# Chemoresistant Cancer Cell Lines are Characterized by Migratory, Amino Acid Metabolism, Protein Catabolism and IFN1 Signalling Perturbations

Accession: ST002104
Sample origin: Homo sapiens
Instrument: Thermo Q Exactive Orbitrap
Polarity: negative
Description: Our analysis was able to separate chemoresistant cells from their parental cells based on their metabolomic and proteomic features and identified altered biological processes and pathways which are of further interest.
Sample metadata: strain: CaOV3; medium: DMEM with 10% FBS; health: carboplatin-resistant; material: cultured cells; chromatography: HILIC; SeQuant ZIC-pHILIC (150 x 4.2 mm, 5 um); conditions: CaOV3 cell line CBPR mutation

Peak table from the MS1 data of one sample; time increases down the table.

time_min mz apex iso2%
17.31 673.058 6.4e5 -
17.33 514.682 1.5e6 -
17.33 513.328 1.4e6 -
17.33 392.783 8.4e5 -
17.33 343.023 6.1e5 -
17.33 824.969 5.9e5 -
17.34 649.100 3.7e6 22
17.34 156.913 2.0e6 -
17.34 324.046 1.6e6 -
17.34 175.036 1.1e6 -
17.36 200.903 4.1e6 -
17.36 687.055 2.4e6 30
17.36 336.025 6.2e5 -
17.39 371.538 1.2e6 -
17.40 117.963 8.3e5 -
17.42 614.638 8.2e5 -
17.43 525.707 6.3e5 -
17.46 184.985 9.5e5 -
17.49 210.882 6.5e5 -
17.55 131.090 6.2e5 -
17.81 196.867 2.2e6 -
17.89 198.865 5.9e5 -
17.90 94.980 2.3e6 -
17.90 285.799 6.1e5 -
17.96 105.936 2.2e6 -
18.02 247.057 5.8e5 -
18.15 94.980 2.2e6 -
18.21 301.767 6.8e5 -
18.22 119.001 6.8e5 -
18.56 105.936 2.0e6 -
18.56 604.069 8.5e5 -
18.62 105.936 1.8e6 -
18.64 96.960 1.3e6 -
18.65 482.960 1.2e6 -
18.68 172.917 1.0e6 -
18.68 328.931 7.0e5 -
18.70 228.975 4.3e6 7
18.70 266.931 8.7e5 -
18.70 90.971 6.3e5 -
18.73 225.161 2.5e6 -
18.73 105.936 2.1e6 -
18.74 372.784 6.9e5 -
18.77 272.827 2.8e6 -
18.77 87.008 7.6e5 -
18.79 308.794 1.7e6 -
18.79 136.914 1.5e6 -
18.79 96.969 1.1e6 -
18.79 288.987 7.9e5 -
18.79 326.943 7.8e5 -
18.80 111.009 2.9e6 -
18.80 152.926 1.5e6 -
18.80 174.908 1.4e6 -
18.80 192.880 1.0e6 -
18.82 196.916 3.9e6 -
18.82 95.986 2.5e6 -
18.82 270.839 2.1e6 -
18.82 118.942 1.9e6 -
18.82 98.956 1.8e6 -
18.82 368.806 1.0e6 -
18.82 85.029 8.7e5 -
18.82 254.863 6.9e5 -
18.82 406.761 6.2e5 -
18.82 210.540 5.8e5 -
18.83 234.871 1.1e6 -
18.83 256.853 8.9e5 -
18.83 274.825 7.7e5 -
18.83 334.828 7.3e5 -
18.85 422.087 2.0e6 7
18.85 292.821 5.9e5 -
18.94 95.986 2.8e6 -
18.96 116.899 2.4e6 -
18.96 304.078 1.8e6 -
18.97 383.697 1.6e6 -
18.97 227.793 1.6e6 -
18.99 114.902 3.1e6 -
19.05 118.897 6.2e5 -
19.06 94.980 2.0e6 -
19.11 209.827 1.4e6 -
19.12 94.980 2.0e6 -
19.12 298.760 1.8e6 -
19.12 187.866 1.2e6 -
19.12 234.761 5.7e5 -
19.14 136.863 3.8e6 -
19.14 385.695 1.5e6 -
19.14 310.733 1.4e6 -
19.14 316.726 9.5e5 -
19.14 381.699 8.1e5 -
19.15 312.731 2.8e6 -
19.15 314.728 2.4e6 -
19.15 387.693 6.4e5 -
19.25 94.980 2.1e6 -
19.29 105.936 1.9e6 -
19.29 232.764 7.7e5 -
19.32 95.986 1.7e6 -
19.34 185.868 1.3e6 -
19.35 94.980 2.1e6 -
19.46 105.936 1.9e6 -
19.55 96.969 1.2e6 -
19.64 105.936 1.7e6 -
19.64 289.010 1.1e6 -
19.66 616.982 1.2e6 10
19.75 100.985 1.5e6 -
19.75 514.327 7.3e5 -
19.75 90.971 5.9e5 -
19.83 94.980 2.1e6 -
19.83 105.936 1.6e6 -
19.88 100.985 1.6e6 -
19.89 487.305 6.5e5 -
20.06 96.969 1.3e6 -
20.09 94.980 1.9e6 -
20.11 90.971 6.5e5 -
20.17 105.936 1.6e6 -
20.17 320.113 6.4e5 -
20.18 358.016 1.3e6 13
20.20 342.044 4.9e6 -
20.20 284.041 2.6e6 -
20.20 110.025 1.6e6 -
20.20 417.960 1.5e6 71
20.20 172.061 1.1e6 -
20.20 679.084 6.4e5 -
20.20 703.052 6.1e5 45
20.21 663.113 1.8e6 8
20.21 146.046 1.7e6 -
20.21 202.153 1.4e6 -
20.21 418.038 1.3e6 -
20.21 111.008 1.0e6 -
20.21 128.527 9.8e5 -
20.21 984.182 6.8e5 -
20.21 128.035 6.5e5 -
20.21 512.089 5.8e5 -
20.23 196.061 9.4e5 -
20.23 320.124 5.8e5 -
20.32 90.971 6.8e5 -
20.40 94.980 1.8e6 -
20.46 90.971 6.9e5 -
20.46 216.981 5.9e5 -
20.58 96.969 1.2e6 -
20.63 96.969 1.4e6 -
20.68 105.936 1.2e6 -
20.69 100.985 1.3e6 -
20.69 90.971 7.7e5 -
20.80 100.985 1.3e6 -
21.13 131.082 1.8e6 -
21.30 96.969 1.9e6 -
21.30 683.266 1.1e6 -
21.38 90.971 8.6e5 -
21.47 96.969 2.0e6 -
21.52 96.969 2.0e6 -
21.77 451.328 1.3e6 -
21.77 487.305 5.9e5 36
21.80 100.985 9.9e5 -
21.82 313.185 7.2e5 -
21.83 265.057 8.8e5 -
21.83 185.090 8.7e5 -
21.83 371.218 8.6e5 4
21.85 105.936 9.4e5 -
21.88 219.066 6.5e5 -
21.89 105.936 9.6e5 -
21.92 90.971 6.6e5 -
21.99 90.971 7.9e5 -
22.00 96.969 2.7e6 -
22.07 100.985 9.5e5 -
22.36 100.985 9.2e5 -
22.54 96.969 2.7e6 -
22.70 105.936 8.1e5 -
22.85 94.980 1.6e6 -
22.90 105.936 7.5e5 -
23.01 96.969 2.3e6 -
23.04 271.081 6.0e5 -
23.04 183.112 5.8e5 -
23.09 131.082 1.9e6 -
23.09 195.086 8.0e5 -
23.09 347.216 7.4e5 -
23.13 105.936 8.1e5 -
23.15 100.985 7.5e5 -
23.24 96.969 2.2e6 -
23.24 100.985 7.7e5 -
23.32 105.936 7.7e5 -
23.42 90.971 7.5e5 -
23.54 105.936 7.3e5 -
23.81 94.980 1.3e6 -
23.98 100.985 7.1e5 -
24.00 96.969 2.0e6 -
24.09 96.969 1.9e6 -
24.09 94.980 1.3e6 -
24.09 105.936 6.8e5 -
24.11 90.971 7.6e5 -
24.14 100.985 7.0e5 -
24.24 96.969 1.9e6 -
24.32 96.969 1.8e6 -
24.41 96.969 1.8e6 -
24.41 94.980 1.3e6 -
24.55 96.969 1.8e6 -
24.60 90.971 7.6e5 -
24.63 105.936 5.9e5 -
24.66 96.969 1.8e6 -
24.79 105.936 5.9e5 -
24.92 94.993 6.2e5 -
25.22 100.985 6.2e5 -
25.33 100.985 6.3e5 -
25.63 90.971 7.9e5 -
25.93 90.971 8.3e5 -
26.09 100.985 6.0e5 -
26.12 90.971 8.7e5 -
26.30 100.985 6.1e5 -
26.58 100.985 6.2e5 -
26.60 90.971 8.4e5 -
26.68 105.936 6.2e5 -
26.71 90.971 7.5e5 -
26.98 134.865 4.5e6 -
26.98 136.863 1.7e6 -
27.00 170.833 4.5e6 -
27.00 172.830 3.2e6 -
27.00 172.958 3.0e6 -
27.00 168.836 3.0e6 -
27.00 208.934 1.6e6 -
27.00 174.828 1.5e6 -
27.00 210.931 6.7e5 -
27.00 154.947 6.0e5 -
27.01 312.731 4.7e6 79
27.01 216.830 3.8e6 -
27.01 221.800 3.3e6 -
27.01 310.733 2.5e6 -
27.01 232.764 2.1e6 -
27.01 401.663 1.6e6 -
27.01 403.661 1.6e6 -
27.01 316.726 1.5e6 -
27.01 234.761 1.5e6 -
27.01 293.176 1.2e6 -
27.01 169.834 1.2e6 -
27.01 230.766 1.1e6 -
27.01 167.836 9.7e5 -
27.01 405.659 8.8e5 -
27.01 227.793 8.0e5 -
27.01 399.665 6.9e5 -
27.01 236.759 6.2e5 -
27.01 171.831 6.0e5 -
27.03 132.868 4.5e6 -
27.03 96.969 3.3e6 -
27.03 170.997 9.2e5 -
27.04 303.765 5.0e6 69
27.04 171.139 9.4e5 -
27.06 301.767 3.4e6 -
27.06 392.698 1.9e6 92
27.06 390.699 1.1e6 -
27.06 307.761 9.3e5 -
27.06 481.630 7.6e5 -
27.06 483.628 7.5e5 -
27.06 396.693 6.7e5 -
27.07 95.980 1.7e6 -
27.07 174.947 1.5e6 -
27.07 276.931 1.4e6 -
27.07 406.902 1.2e6 -
27.07 336.898 1.1e6 11
27.07 258.921 8.8e5 -
27.07 198.954 8.0e5 -
27.07 185.154 6.6e5 -
27.09 383.732 1.8e6 -
27.09 250.947 1.7e6 -
27.09 328.925 1.4e6 13
27.09 96.977 1.2e6 -
27.09 138.987 6.5e5 -
27.09 472.664 6.0e5 -
27.10 130.931 1.9e6 -
27.10 132.929 7.7e5 -
27.12 94.993 2.1e6 -
27.12 366.990 1.5e6 -
27.13 152.534 2.1e6 -
27.13 172.970 1.7e6 -
27.13 308.057 7.2e5 -
27.17 183.496 2.6e6 -
27.17 197.001 1.9e6 -
27.17 307.080 1.6e6 -
27.17 184.495 1.2e6 -
27.17 198.000 1.0e6 -
27.17 368.987 7.6e5 -
27.18 191.019 1.4e6 -
27.20 367.997 2.0e6 -
27.20 227.962 9.0e5 -
27.21 369.996 1.0e6 -
27.21 228.961 8.3e5 -
27.23 269.212 8.1e5 -
27.24 120.972 6.6e5 -
27.26 207.865 2.8e6 -
27.26 182.009 1.1e6 -
27.27 515.331 4.3e6 -
27.27 292.801 3.8e6 -
27.27 288.156 1.4e6 -
27.27 549.305 1.3e6 -
27.27 385.730 1.1e6 -
27.27 381.734 1.1e6 -
27.27 775.473 1.0e6 -
27.29 137.024 6.5e5 -
27.35 220.146 7.6e5 -
27.36 105.936 2.7e6 -
27.36 235.170 2.1e6 -
27.36 221.155 1.3e6 -
27.36 189.131 1.2e6 -
27.36 292.191 1.2e6 -
27.36 271.228 7.3e5 -
27.36 490.874 7.3e5 -
27.36 167.058 6.7e5 -
27.38 235.121 1.2e6 -
27.39 213.186 2.0e6 -
27.39 286.238 1.2e6 -
27.39 287.161 6.6e5 -
27.39 257.239 6.2e5 -
27.41 381.203 2.1e6 -
27.41 453.334 1.9e6 -
27.41 237.124 1.3e6 -
27.41 225.184 5.8e5 -
27.42 512.344 1.3e6 -
27.44 269.248 1.7e6 -
27.44 286.177 1.1e6 -
27.44 151.040 1.0e6 -
27.45 228.961 6.6e5 -
27.48 487.305 3.4e6 -
27.48 160.077 6.3e5 -
27.50 741.502 3.0e6 -
27.50 489.302 1.1e6 -
27.50 261.137 9.8e5 33
27.53 281.248 1.1e6 -
27.55 679.502 1.5e6 -
27.55 717.483 1.5e6 16
27.56 241.217 4.5e6 -
27.56 353.200 1.7e6 -
27.56 219.864 1.1e6 -
27.56 297.243 9.5e5 -
27.56 761.503 7.5e5 -
27.56 805.535 5.7e5 -
27.58 265.147 4.5e6 -
27.58 397.226 1.2e6 -
27.58 441.252 6.6e5 -
27.59 105.936 2.6e6 -
27.59 309.174 2.5e6 21
27.59 250.144 6.0e5 -
27.64 488.308 1.1e6 -
27.65 473.310 6.0e5 -
27.67 89.024 5.0e6 -
27.67 221.862 9.2e5 -
27.77 585.203 6.3e5 -
27.79 136.863 1.9e6 -
27.79 587.200 7.7e5 39
27.83 96.935 1.0e6 -
27.87 98.934 6.0e5 -
27.90 105.936 3.2e6 -
27.91 234.761 3.9e6 -
27.91 107.934 1.4e6 -
27.94 230.766 2.6e6 -
27.94 236.759 1.2e6 -
27.94 403.661 9.0e5 -
27.94 401.663 8.5e5 -
27.96 285.799 1.1e6 -
27.96 476.626 9.7e5 -
27.97 472.630 1.6e6 110
27.97 283.801 8.1e5 -
27.97 100.985 7.7e5 -
27.99 105.936 3.6e6 -
27.99 96.935 2.5e6 -
27.99 470.632 6.7e5 -
28.00 89.024 3.6e6 -
28.11 89.024 3.8e6 -
28.17 389.691 6.2e5 -
28.37 89.024 2.8e6 -
28.66 89.024 2.7e6 -
28.69 121.931 6.5e5 -
28.75 212.861 1.1e6 -
28.84 210.863 1.3e6 -
28.92 258.798 1.6e6 -
28.95 89.024 2.8e6 -
28.98 260.796 7.8e5 -
29.07 180.864 9.8e5 -
29.09 178.866 3.9e6 -
29.09 256.800 1.3e6 -
29.10 176.868 4.6e6 -
29.10 307.726 5.9e5 -
29.12 305.728 1.6e6 -
29.12 301.732 1.0e6 -
29.12 250.817 9.2e5 -
29.12 248.819 7.4e5 -
29.12 285.764 6.7e5 -
29.13 230.853 2.3e6 -
29.13 141.920 2.0e6 -
29.13 205.812 6.8e5 -
29.29 105.936 5.0e6 -
29.29 232.851 1.9e6 -
29.29 143.919 1.0e6 -
29.30 89.024 3.1e6 -
29.30 303.730 1.9e6 -
29.59 392.663 8.5e5 -
29.62 89.024 3.2e6 -
29.96 89.024 3.2e6 -
30.05 186.905 9.9e5 -
30.09 394.660 8.8e5 -
30.14 98.934 4.6e6 -
30.30 89.024 3.3e6 -
30.62 89.024 3.2e6 -
30.71 89.024 3.1e6 -
30.87 89.024 3.2e6 -
30.90 105.936 4.6e6 -
31.06 98.934 3.6e6 -
31.06 89.024 3.2e6 -
31.17 98.934 3.3e6 -
31.24 98.934 3.2e6 -
31.44 89.024 3.2e6 -
31.55 89.024 3.3e6 -
31.75 89.025 3.2e6 -
31.81 98.934 2.9e6 -
31.81 89.025 2.9e6 -
31.84 89.024 3.4e6 -
31.96 98.934 2.7e6 -
